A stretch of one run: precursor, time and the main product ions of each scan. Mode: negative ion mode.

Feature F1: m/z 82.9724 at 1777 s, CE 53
50.700 954
51.614 999
59.323 833

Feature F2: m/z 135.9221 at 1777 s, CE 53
61.988 999
91.990 188
123.928 76

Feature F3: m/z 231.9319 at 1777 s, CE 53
61.988 999
99.927 137
126.948 55

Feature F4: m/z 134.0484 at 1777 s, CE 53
65.014 226
91.988 280
91.993 399
107.037 272
134.049 999

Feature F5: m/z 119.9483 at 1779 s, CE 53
61.988 999

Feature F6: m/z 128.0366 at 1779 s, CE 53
91.993 153
114.932 138
115.880 122
123.899 137
128.036 999

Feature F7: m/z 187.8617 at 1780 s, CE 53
61.988 999
70.063 53
89.974 50
106.892 58
115.882 58
131.982 57
141.870 555
159.880 401
184.891 68

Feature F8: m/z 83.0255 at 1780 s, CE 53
51.538 98
51.596 100
53.247 92
70.806 130
79.399 124
83.026 999

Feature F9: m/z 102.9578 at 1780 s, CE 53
60.156 408
61.988 999
67.595 375
85.766 444
89.719 488
91.992 618

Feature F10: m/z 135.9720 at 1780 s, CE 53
61.988 999
81.064 94
87.077 98
91.992 215
109.042 97
115.011 94
127.870 87
135.973 109

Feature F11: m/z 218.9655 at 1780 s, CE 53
61.988 357
68.996 999
90.022 158
91.991 315
164.003 201

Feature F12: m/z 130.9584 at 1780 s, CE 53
50.624 861
69.966 968
79.484 999
117.587 996

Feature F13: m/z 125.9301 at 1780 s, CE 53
65.999 602
91.988 691
91.993 999
125.930 873

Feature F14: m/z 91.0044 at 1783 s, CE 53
52.085 898
55.401 917
58.537 945
72.827 999

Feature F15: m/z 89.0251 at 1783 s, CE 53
59.426 51
62.970 56
69.241 55
75.800 55
79.981 71
86.689 62
89.025 999

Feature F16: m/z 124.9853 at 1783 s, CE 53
56.965 46
61.988 999
84.960 49
88.887 44
96.961 112

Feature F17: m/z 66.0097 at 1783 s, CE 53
55.741 17
57.235 17
58.321 18
66.010 999

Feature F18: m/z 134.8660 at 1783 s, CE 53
54.046 116
65.015 412
66.010 183
66.054 120
91.991 255
92.026 999
128.951 141
134.867 996

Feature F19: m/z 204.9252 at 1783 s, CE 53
56.974 74
61.988 999
63.928 90
83.896 97
174.178 87

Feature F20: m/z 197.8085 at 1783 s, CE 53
61.988 918
91.991 659
112.083 378
160.843 482
162.841 999
197.808 448

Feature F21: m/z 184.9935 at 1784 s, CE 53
68.996 999
79.906 173
91.990 368
114.992 282
172.986 214

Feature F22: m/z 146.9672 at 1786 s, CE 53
61.988 999

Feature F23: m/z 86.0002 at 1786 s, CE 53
51.036 52
57.448 48
57.876 58
71.606 57
86.000 999

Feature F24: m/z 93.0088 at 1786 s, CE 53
64.007 288
65.015 999
65.999 308
93.010 951

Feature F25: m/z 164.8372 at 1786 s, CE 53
56.527 270
61.988 999
69.683 358
164.838 730

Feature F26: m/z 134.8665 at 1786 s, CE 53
65.014 421
91.991 274
92.026 879
110.928 129
134.867 999

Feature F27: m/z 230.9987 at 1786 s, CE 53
60.095 106
63.732 102
68.996 999
79.948 149
91.993 194
97.438 146
105.599 130
143.228 128
204.561 166
218.315 154
218.660 175

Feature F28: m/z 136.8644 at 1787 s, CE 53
59.602 254
63.700 311
86.687 359
90.871 293
136.864 999

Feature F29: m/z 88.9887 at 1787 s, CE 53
71.014 954
73.034 898
84.955 999

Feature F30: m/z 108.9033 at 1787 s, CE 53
50.493 549
54.560 520
60.601 544
63.337 599
70.529 571
79.860 598
86.363 593
91.992 999

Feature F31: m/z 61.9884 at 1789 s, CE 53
61.988 999

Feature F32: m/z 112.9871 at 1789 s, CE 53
68.996 999
112.987 37

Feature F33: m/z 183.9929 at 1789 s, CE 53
68.996 999
69.999 457
91.989 55
91.994 37
112.987 86
113.990 230
164.950 35

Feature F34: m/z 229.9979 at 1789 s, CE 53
68.996 999
69.999 301
84.964 33
89.896 37
99.926 38
112.987 142
113.990 138
174.002 39
183.993 66

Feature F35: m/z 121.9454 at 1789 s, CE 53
61.988 999

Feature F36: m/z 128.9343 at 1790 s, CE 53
59.582 120
84.944 999
91.994 146
95.592 139
117.451 166
123.512 142

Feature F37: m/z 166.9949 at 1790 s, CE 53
68.996 999
78.557 166
79.365 174
113.482 166
146.471 202

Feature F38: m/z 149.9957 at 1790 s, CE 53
51.170 714
60.504 667
67.796 591
68.245 679
83.324 677
90.914 670
94.767 667
100.938 651
105.703 751
108.022 999

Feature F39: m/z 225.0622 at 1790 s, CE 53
51.065 553
56.087 567
79.990 572
91.992 999
152.829 715

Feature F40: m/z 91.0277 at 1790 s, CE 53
53.946 771
54.034 806
57.973 902
62.896 917
70.030 945
71.052 901
78.096 907
79.951 789
82.017 999
84.976 828
88.075 912
88.116 725

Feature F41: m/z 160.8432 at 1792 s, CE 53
56.433 150
58.322 137
60.307 153
71.332 160
84.015 165
104.616 158
160.843 999

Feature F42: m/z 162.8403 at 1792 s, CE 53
61.988 999
71.751 37
76.311 31
82.767 32
84.516 34
96.735 37
114.531 39
162.840 217

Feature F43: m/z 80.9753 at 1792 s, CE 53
52.043 895
59.790 936
64.114 999
65.367 885

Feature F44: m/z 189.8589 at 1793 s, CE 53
61.988 999
71.042 110
143.867 418
145.837 147
161.877 298

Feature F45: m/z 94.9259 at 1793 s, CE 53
59.436 479
62.732 500
67.820 552
83.897 505
86.374 546
94.926 999

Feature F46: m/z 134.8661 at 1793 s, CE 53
65.015 298
66.010 174
71.985 96
92.026 929
92.922 134
134.867 999

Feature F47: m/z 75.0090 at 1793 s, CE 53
57.413 215
75.009 999

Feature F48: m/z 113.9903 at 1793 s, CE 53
68.996 466
70.000 555
91.989 771
91.994 999

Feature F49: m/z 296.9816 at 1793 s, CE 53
61.886 295
68.996 999
91.990 720
164.071 370

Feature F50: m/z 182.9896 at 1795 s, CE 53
68.996 999
112.987 270

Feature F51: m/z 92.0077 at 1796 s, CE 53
61.740 857
77.554 999
83.256 990

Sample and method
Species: Mus musculus
Acquired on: Thermo Q Exactive Orbitrap
Run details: treatment: vehicle (saline); material: duodenum intestinal content; time: 4 h after injection; chromatography: HILIC; Merck SeQuant ZIC-HILIC (150 x 2.1 mm, 5 µm); treatment group: Vehicle
Data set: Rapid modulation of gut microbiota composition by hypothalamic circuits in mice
